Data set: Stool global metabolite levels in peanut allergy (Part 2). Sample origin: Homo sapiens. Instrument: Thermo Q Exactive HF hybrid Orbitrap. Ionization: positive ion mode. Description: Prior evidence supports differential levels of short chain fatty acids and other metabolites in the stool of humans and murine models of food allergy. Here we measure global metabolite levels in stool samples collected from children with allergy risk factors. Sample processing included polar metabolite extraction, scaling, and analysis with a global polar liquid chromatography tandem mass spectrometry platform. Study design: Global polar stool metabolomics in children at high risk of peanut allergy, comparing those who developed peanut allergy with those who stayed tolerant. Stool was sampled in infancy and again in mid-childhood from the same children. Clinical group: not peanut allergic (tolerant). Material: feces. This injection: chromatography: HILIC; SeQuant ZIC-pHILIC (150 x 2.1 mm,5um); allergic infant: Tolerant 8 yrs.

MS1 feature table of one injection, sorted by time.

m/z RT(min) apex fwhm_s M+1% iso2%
367.208 5.46 1.4e5 35 - -
282.134 5.46 1.4e5 52 - -
112.076 5.46 1.3e5 34 - -
342.155 5.46 1.3e5 44 - -
290.169 5.46 1.2e5 19 - -
310.130 5.46 1.2e5 40 - -
276.107 5.48 3.1e5 13 - -
260.148 5.48 1.9e5 46 - -
253.192 5.48 1.7e5 33 - -
321.143 5.48 1.7e5 43 - -
270.132 5.48 1.7e5 103 - -
214.072 5.48 1.5e5 22 - -
306.153 5.48 1.5e5 7 - -
218.139 5.48 1.3e5 9 - -
180.160 5.48 1.2e5 85 - -
159.085 5.50 4.9e5 31 - -
192.017 5.50 3.5e5 16 - -
255.135 5.50 2.2e5 31 - -
300.143 5.50 1.8e5 54 - -
249.171 5.50 1.8e5 28 - -
241.154 5.50 1.5e5 19 - -
210.135 5.50 1.5e5 15 - -
310.127 5.50 1.4e5 27 - -
528.356 5.50 1.3e5 13 - -
397.233 5.50 1.1e5 29 - -
241.119 5.52 2.3e5 25 - -
214.053 5.52 2.2e5 32 - -
237.088 5.52 1.9e5 22 - -
311.140 5.52 1.6e5 13 - -
217.064 5.52 1.5e5 28 - -
266.101 5.52 1.4e5 30 - -
215.103 5.52 1.4e5 17 - -
215.051 5.52 1.4e5 11 - -
240.123 5.55 5.0e5 8 - -
130.087 5.55 3.8e5 9 - -
132.102 5.55 2.1e5 20 - -
183.102 5.55 1.8e5 28 - -
286.127 5.55 1.7e5 40 - -
209.093 5.55 1.5e5 17 - -
326.123 5.55 1.4e5 25 - -
255.073 5.55 1.2e5 23 - -
280.139 5.55 1.2e5 8 - -
219.123 5.55 1.2e5 31 - -
256.118 5.57 5.4e5 62 - -
211.108 5.57 2.5e5 24 - -
124.065 5.57 2.3e5 12 - -
231.081 5.57 2.0e5 20 - -
124.015 5.57 2.0e5 26 - -
156.085 5.57 1.9e5 8 - -
269.162 5.57 1.5e5 37 - -
301.087 5.57 1.4e5 23 - -
208.061 5.57 1.3e5 12 - -
345.229 5.57 1.3e5 20 - -
128.050 5.57 1.3e5 15 - -
270.145 5.57 1.2e5 44 - -
208.100 5.57 1.2e5 33 - -
327.103 5.57 1.2e5 16 - -
250.107 5.57 1.1e5 7 - -
216.123 5.59 5.1e5 45 - -
276.108 5.59 4.0e5 18 - -
248.150 5.59 2.9e5 16 - -
150.055 5.59 2.9e5 25 - -
215.092 5.59 2.4e5 48 - -
311.138 5.59 2.2e5 23 - -
297.143 5.59 1.9e5 24 - -
194.118 5.59 1.6e5 32 - -
288.146 5.59 1.6e5 18 - -
362.256 5.59 1.6e5 18 - -
128.050 5.59 1.4e5 18 - -
354.284 5.59 1.3e5 56 - -
222.133 5.59 1.3e5 24 - -
200.128 5.59 1.1e5 49 - -
288.180 5.59 1.1e5 32 - -
210.113 5.61 3.6e5 26 - -
194.081 5.61 3.3e5 37 - -
238.107 5.61 3.1e5 40 - -
189.087 5.61 2.7e5 21 - -
167.082 5.61 2.4e5 31 - -
260.150 5.61 2.3e5 31 - -
213.124 5.61 2.2e5 17 - -
220.101 5.61 2.1e5 28 - -
165.066 5.61 2.0e5 25 - -
217.065 5.61 1.9e5 14 - -
174.059 5.61 1.8e5 37 - -
206.082 5.61 1.7e5 15 - -
301.084 5.61 1.7e5 30 - -
206.081 5.61 1.6e5 22 - -
201.076 5.61 1.6e5 18 - -
345.226 5.61 1.5e5 28 - -
271.127 5.61 1.5e5 53 - -
169.076 5.61 1.5e5 28 - -
242.139 5.61 1.3e5 31 - -
330.164 5.61 1.3e5 39 - -
209.092 5.61 1.3e5 15 - -
290.171 5.61 1.3e5 20 - -
327.099 5.61 1.2e5 29 - -
247.129 5.61 1.2e5 7 - -
118.066 5.61 1.1e5 18 - -
236.149 5.61 1.0e5 24 - -
227.103 5.63 6.1e5 30 - -
